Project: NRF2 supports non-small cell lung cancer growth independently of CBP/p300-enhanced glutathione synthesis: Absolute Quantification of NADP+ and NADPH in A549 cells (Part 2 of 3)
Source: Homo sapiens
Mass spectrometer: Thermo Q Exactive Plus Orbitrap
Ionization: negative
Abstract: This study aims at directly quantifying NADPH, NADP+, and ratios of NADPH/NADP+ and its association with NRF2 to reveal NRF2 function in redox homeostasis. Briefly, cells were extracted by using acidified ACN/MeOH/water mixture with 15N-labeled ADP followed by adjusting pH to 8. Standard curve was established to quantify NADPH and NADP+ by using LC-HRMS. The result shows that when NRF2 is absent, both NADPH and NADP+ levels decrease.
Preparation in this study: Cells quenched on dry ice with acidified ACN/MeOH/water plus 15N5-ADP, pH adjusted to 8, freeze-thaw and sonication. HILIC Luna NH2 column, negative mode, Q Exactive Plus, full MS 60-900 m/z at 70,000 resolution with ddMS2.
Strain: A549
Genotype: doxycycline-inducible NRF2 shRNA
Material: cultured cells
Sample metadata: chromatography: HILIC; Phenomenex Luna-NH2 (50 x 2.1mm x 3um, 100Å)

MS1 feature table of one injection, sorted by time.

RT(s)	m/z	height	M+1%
150	621.003	8.5e4	-
151	82.954	1.9e6	-
151	99.007	3.3e5	-
152	155.002	2.8e5	-
152	94.981	1.0e6	-
153	175.043	1.4e6	-
153	132.982	7.1e5	-
154	155.947	1.3e6	-
154	175.043	1.3e6	-
154	172.081	1.7e5	-
154	94.981	1.0e6	-
155	156.991	1.5e6	-
155	175.043	1.3e6	-
155	99.007	3.5e5	-
156	132.982	7.0e5	-
156	172.082	1.5e5	-
156	65.015	6.8e5	-
157	697.477	1.2e5	40
157	132.982	6.7e5	-
157	154.954	8.0e4	-
157	61.021	7.9e4	-
158	94.981	9.8e5	-
159	94.981	9.3e5	-
159	132.982	6.2e5	-
159	84.951	7.1e5	-
160	545.017	1.4e5	-
160	65.015	5.7e5	-
160	83.025	3.0e5	-
161	94.981	1.0e6	-
162	172.950	7.6e4	-
162	84.951	6.4e5	-
162	156.991	1.2e6	-
162	99.007	3.4e5	-
162	68.996	1.5e5	-
162	253.021	8.1e4	-
163	94.981	1.0e6	-
163	132.982	6.1e5	-
163	76.970	3.4e5	-
163	172.082	1.3e5	-
164	154.942	1.1e5	-
